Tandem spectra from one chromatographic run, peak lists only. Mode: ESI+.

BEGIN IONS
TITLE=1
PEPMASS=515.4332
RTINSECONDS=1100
475.2743 999
382.6588 693
513.3484 670
357.8847 658
241.1208 635
304.9188 635
145.0520 623
175.1251 623
187.1093 611
187.9841 611
END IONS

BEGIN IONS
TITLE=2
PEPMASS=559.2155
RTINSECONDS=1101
557.4135 999
286.2090 673
356.0629 595
283.2437 561
499.3407 550
282.2565 516
557.3557 516
353.8115 505
556.8588 505
344.3004 494
END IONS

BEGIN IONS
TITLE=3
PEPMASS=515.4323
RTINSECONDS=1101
476.2753 999
476.7705 759
187.1147 695
343.6876 695
473.3340 695
403.3067 670
484.9523 670
283.0394 657
329.2431 657
240.2286 632
END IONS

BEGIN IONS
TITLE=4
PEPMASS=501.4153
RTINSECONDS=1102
499.3650 999
499.2829 975
467.3088 795
457.3468 686
166.0824 626
499.1628 614
130.0742 554
344.9617 542
420.1414 530
403.2348 518
END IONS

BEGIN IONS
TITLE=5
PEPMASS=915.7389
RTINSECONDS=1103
217.1027 999
913.6027 931
912.6403 891
499.3756 783
503.3908 756
622.9678 702
278.2514 675
897.7238 675
416.3097 661
576.4327 661
END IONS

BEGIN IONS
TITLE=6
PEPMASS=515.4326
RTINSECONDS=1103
201.1165 999
475.7787 977
469.3534 966
475.2839 900
338.2288 889
141.1026 681
269.1218 637
170.2216 614
97.0474 604
130.0536 571
END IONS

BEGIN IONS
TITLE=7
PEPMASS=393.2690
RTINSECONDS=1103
189.0086 999
148.0345 962
221.0845 829
321.3246 829
378.2912 829
390.7084 829
244.9523 810
181.0741 791
155.1672 773
200.2044 754
END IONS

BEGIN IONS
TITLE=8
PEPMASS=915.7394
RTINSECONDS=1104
529.3947 999
913.5822 978
408.3125 771
250.1832 750
217.1016 599
540.3011 535
877.7698 485
913.7410 471
530.4111 414
912.6075 385
END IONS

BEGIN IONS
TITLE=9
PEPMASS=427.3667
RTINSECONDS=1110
412.3863 999
275.0741 904
308.1562 856
424.4032 840
366.4103 745
301.2948 713
424.3417 713
407.3338 666
219.9796 650
175.0015 634
END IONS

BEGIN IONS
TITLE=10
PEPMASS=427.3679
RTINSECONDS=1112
425.3586 999
137.0193 811
200.2215 767
338.9445 753
248.2811 695
121.0943 666
367.3689 666
122.0268 651
366.3092 651
396.2911 637
END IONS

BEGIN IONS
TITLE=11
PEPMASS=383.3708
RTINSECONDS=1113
247.2406 999
372.4148 999
142.0877 981
129.0749 946
169.1198 892
119.0811 839
376.0569 785
141.0151 767
100.0723 750
208.0949 750
END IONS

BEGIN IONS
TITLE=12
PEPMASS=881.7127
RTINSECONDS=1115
217.1037 999
645.3381 145
454.2706 124
184.8864 122
712.4623 114
149.0461 98
291.8832 98
174.0785 94
239.9295 94
455.2705 94
END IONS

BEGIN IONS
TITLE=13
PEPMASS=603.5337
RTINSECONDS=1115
173.0779 999
537.8392 777
299.2599 740
534.8387 666
600.4628 654
318.1861 604
455.2680 604
503.0030 592
165.0222 579
295.0949 579
END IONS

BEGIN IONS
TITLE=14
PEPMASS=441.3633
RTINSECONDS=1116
438.4104 999
439.2368 882
438.2393 840
421.3668 680
381.9357 648
439.2933 638
339.2163 606
439.4250 574
199.1082 563
269.2303 531
END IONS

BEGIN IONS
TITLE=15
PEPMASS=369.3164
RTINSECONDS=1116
367.3761 999
350.6819 704
135.1228 689
255.1744 647
128.1522 633
335.2874 605
348.9287 605
294.2891 591
350.3466 591
333.2715 577
END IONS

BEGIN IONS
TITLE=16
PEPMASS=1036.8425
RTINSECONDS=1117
342.2005 999
1032.6450 972
1033.6479 682
469.3213 571
227.1743 560
568.3710 539
564.4056 497
1030.6350 476
245.1879 423
569.3572 407
END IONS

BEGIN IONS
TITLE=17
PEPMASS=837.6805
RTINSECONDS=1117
173.0792 999
408.3013 401
455.2870 296
301.0598 291
174.0847 280
266.1748 269
456.3117 269
372.1658 259
823.7119 259
559.4118 254
END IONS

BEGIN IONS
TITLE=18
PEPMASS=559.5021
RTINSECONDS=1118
301.2108 999
173.0780 975
261.1247 455
302.2189 349
487.4492 331
176.0852 313
339.1425 302
402.4040 302
187.1365 295
259.1154 284
END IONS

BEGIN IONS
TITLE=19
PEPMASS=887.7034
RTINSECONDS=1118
505.4048 999
499.3812 814
408.2971 690
883.5919 681
885.5760 645
441.2992 583
500.3801 557
415.3009 548
645.3503 540
797.2530 531
END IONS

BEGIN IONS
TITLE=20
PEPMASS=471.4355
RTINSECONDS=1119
469.3237 999
453.1470 779
413.2229 670
188.0660 621
329.1707 609
300.0901 597
353.1375 597
467.2957 597
386.4052 585
122.0928 572
END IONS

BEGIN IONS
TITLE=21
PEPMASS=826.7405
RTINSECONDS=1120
408.3091 999
441.2951 965
250.1779 894
221.1736 664
409.3088 627
442.3007 589
236.1608 483
362.3003 374
222.1793 351
266.1730 303
END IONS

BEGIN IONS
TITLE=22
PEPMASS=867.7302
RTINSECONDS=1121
408.3052 999
865.6255 917
250.1683 786
455.3217 573
441.2985 549
481.3664 500
165.1164 491
461.4277 491
828.0663 467
209.1554 459
END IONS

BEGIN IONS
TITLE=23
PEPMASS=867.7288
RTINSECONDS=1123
481.3671 999
865.5807 914
591.3013 816
319.1875 774
265.9770 717
329.3761 704
146.1108 661
484.2811 661
662.1309 647
519.3170 633
END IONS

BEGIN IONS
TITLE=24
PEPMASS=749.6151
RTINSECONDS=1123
369.2759 999
746.5577 984
224.1369 830
683.1950 815
217.1192 799
294.1549 784
441.2948 784
142.9359 768
709.6431 768
668.4757 753
END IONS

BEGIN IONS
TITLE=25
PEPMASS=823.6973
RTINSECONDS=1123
408.3093 999
423.3654 691
217.1038 649
250.1767 616
266.1685 585
551.5588 542
820.7429 542
284.8263 532
575.4675 521
441.2964 510
END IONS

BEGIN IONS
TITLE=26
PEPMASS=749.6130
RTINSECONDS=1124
747.4584 999
654.3450 885
374.3111 828
199.1808 814
203.0729 814
301.2184 800
547.3050 685
193.0743 671
302.6986 657
177.1589 642
END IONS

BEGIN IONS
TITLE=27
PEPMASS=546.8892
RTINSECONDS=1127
545.3636 999
545.3209 592
543.3830 330
390.1069 245
109.0968 233
210.0980 233
545.2349 229
188.0250 224
354.1556 224
529.4072 224
END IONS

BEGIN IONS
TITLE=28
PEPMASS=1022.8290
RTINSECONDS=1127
213.1583 999
671.4295 946
328.1862 883
451.3109 667
229.1167 663
469.3265 639
352.2463 635
428.2525 608
371.3238 587
441.2747 562
END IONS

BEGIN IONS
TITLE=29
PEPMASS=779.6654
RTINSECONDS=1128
276.1605 999
262.1964 761
350.0997 714
533.2145 697
181.1518 650
252.9879 650
775.4816 602
717.2610 587
421.8886 571
535.3490 571
END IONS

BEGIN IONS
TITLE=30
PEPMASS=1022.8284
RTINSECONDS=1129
427.2564 999
328.1873 879
352.2472 759
451.3124 706
469.3179 706
540.3474 652
245.1830 566
362.2160 553
671.4303 553
413.2774 526
END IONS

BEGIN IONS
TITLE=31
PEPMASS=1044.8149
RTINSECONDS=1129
1040.6995 999
1039.6981 433
1041.6943 262
1042.6990 262
329.1874 209
441.2761 188
64.9765 182
468.0746 159
199.1757 156
371.2722 156
END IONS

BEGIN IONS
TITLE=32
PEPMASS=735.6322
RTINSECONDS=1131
697.4011 999
221.2144 824
599.4827 824
253.1174 806
677.6862 806
152.1498 736
724.8486 736
207.1913 701
238.1841 701
384.3687 701
END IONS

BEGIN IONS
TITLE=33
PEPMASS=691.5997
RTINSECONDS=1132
301.0762 999
121.1071 929
551.4835 894
520.0968 876
214.1556 858
676.6401 823
154.9984 806
687.7223 789
333.0593 753
123.1091 736
END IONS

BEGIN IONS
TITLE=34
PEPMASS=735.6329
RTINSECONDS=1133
654.3949 999
111.0824 960
253.2569 941
393.1548 901
546.8062 901
664.4012 901
252.2286 882
300.2723 882
644.8738 843
205.1539 803
END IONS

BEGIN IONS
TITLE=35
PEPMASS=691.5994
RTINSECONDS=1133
688.4276 999
207.1857 953
153.1630 938
478.4125 847
691.6038 802
561.6440 787
252.1338 741
599.1475 726
281.0634 711
149.1357 636
END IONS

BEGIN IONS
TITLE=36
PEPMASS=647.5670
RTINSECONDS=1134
299.2832 999
163.1277 906
536.8597 870
608.3552 851
629.5105 851
512.6033 833
645.6317 796
616.4865 777
643.4843 777
169.1972 758
END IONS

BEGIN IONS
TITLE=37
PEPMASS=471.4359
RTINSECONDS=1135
469.3299 999
343.1150 421
163.9880 391
469.3915 346
453.0358 323
285.7740 315
244.2702 308
468.3751 263
469.1993 263
END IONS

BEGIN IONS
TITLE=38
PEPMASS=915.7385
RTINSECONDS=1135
911.7707 999
499.3926 910
572.2584 820
383.3238 731
755.5969 731
719.5323 701
858.7105 701
500.3626 686
469.3289 656
646.3558 656
END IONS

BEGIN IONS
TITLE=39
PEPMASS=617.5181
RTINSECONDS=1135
615.4904 999
599.8829 808
459.2756 698
263.0732 671
217.0997 643
571.4186 643
540.7772 616
431.3093 575
613.3822 575
359.8405 561
END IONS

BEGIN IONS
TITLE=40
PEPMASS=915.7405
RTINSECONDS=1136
913.7006 999
673.3854 933
912.5737 867
251.2468 788
467.2781 631
495.3367 631
583.6415 618
446.8309 591
413.3008 552
604.0538 552
END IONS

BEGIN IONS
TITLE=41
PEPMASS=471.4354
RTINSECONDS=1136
469.3231 999
469.3682 615
469.2893 504
455.2419 453
323.2825 427
331.1449 401
285.2566 384
359.8637 384
312.2672 376
433.1471 376
END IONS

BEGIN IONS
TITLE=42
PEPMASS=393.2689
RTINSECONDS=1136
303.7901 999
336.1689 786
275.1528 753
345.9341 753
339.0321 688
391.2712 688
322.2528 672
369.9840 639
256.0232 622
262.8542 606
END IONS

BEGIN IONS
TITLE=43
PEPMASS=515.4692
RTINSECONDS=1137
352.2405 999
424.2916 860
201.1178 777
498.3488 735
246.1248 721
263.1414 708
187.1064 680
513.3184 666
223.2054 624
227.1744 624
END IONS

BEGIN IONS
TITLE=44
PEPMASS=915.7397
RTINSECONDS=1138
913.7029 999
501.0991 541
287.6823 532
145.0497 495
499.3747 486
540.7975 467
469.3332 449
327.2997 440
620.2844 431
645.3386 422
END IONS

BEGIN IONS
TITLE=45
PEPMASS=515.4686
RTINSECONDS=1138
227.1778 999
513.3894 779
220.1508 650
249.1663 627
476.2701 627
320.2166 604
441.3502 581
339.2292 546
475.2626 546
174.1311 534
END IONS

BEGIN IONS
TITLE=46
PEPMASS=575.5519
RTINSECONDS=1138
573.3978 999
374.2576 87
541.6216 81
211.0860 80
307.2624 78
177.1141 68
442.4170 67
213.1498 65
573.9040 65
363.2778 64
END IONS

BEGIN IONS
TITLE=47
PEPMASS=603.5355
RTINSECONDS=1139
601.4713 999
173.0807 440
601.3375 390
601.4052 383
442.6559 358
601.0654 358
409.2844 339
601.9245 339
588.2339 320
376.8959 314
END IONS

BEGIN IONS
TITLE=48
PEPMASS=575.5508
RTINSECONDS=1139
573.3972 999
573.5325 99
527.3894 96
421.9019 71
401.1678 64
207.1978 62
175.1359 56
335.2507 56
400.0564 55
515.3848 55
END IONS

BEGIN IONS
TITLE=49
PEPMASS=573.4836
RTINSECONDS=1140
570.3288 999
570.8851 950
441.3083 934
300.2730 884
217.1754 868
527.3987 868
298.2452 835
569.8483 802
217.0962 786
189.0554 770
END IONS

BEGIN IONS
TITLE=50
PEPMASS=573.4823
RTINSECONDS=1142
571.4111 999
571.4534 843
245.1293 726
156.1010 675
386.2374 661
459.4649 648
268.2187 635
570.8605 623
569.8586 610
253.0929 597
END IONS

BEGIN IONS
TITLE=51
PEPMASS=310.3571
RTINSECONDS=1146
268.2992 999
184.1680 328
284.2985 254
270.3095 198
240.2314 174
113.1434 169
184.1994 145
268.2632 145
142.1234 143
198.1896 140
END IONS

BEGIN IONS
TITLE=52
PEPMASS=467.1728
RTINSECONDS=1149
335.9575 999
354.0509 929
239.1500 894
465.3114 894
443.6900 876
457.3575 876
133.0737 824
161.1287 806
267.1991 788
413.7975 788
END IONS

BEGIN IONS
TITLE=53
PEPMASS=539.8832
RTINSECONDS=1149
441.2990 999
282.2714 874
538.2267 784
384.0984 715
346.7121 624
424.7184 624
425.2056 624
353.7177 613
223.1223 590
299.1324 590
END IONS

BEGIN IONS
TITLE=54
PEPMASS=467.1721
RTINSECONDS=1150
449.3840 999
239.1510 692
98.0795 572
465.4145 538
334.8857 495
133.0897 487
338.8379 470
386.2211 453
392.7213 453
369.2762 427
END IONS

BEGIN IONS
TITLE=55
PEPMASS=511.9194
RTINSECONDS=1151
227.1722 999
352.2457 634
346.1912 510
455.3225 448
509.3785 420
229.1194 400
441.2831 400
371.2752 393
221.2680 386
228.1804 386
END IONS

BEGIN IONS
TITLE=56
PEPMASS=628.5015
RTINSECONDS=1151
626.6362 999
625.6265 958
624.6116 691
341.3594 533
231.1936 466
615.1984 450
599.3332 433
459.3062 416
353.2535 400
231.1633 375
END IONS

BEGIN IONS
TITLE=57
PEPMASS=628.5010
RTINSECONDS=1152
625.6326 999
624.6308 931
575.4974 500
626.9412 500
387.2310 490
617.9222 490
361.2020 480
473.4662 480
618.4033 471
359.3774 461
END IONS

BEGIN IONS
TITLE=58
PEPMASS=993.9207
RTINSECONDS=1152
441.2968 999
575.4653 412
442.2975 348
576.4691 219
579.4492 153
498.8962 122
560.5224 117
577.4578 113
463.4664 109
549.5100 109
END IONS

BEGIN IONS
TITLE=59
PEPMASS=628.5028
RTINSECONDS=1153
625.9316 999
625.6307 780
626.4457 670
563.4615 353
624.6323 335
217.0959 311
311.2904 305
173.0715 299
626.9338 286
245.1548 280
END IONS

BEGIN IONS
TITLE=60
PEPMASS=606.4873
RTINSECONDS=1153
603.4108 999
173.0715 666
604.4362 637
314.2963 571
455.2849 571
310.3220 561
603.5500 523
603.8632 485
299.0531 457
432.4106 447
END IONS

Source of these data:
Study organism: Microbial and fungal isolates from lichen
Instrument: maXis
Material: agar culture extract
Dataset: Lichen isolates
Accession: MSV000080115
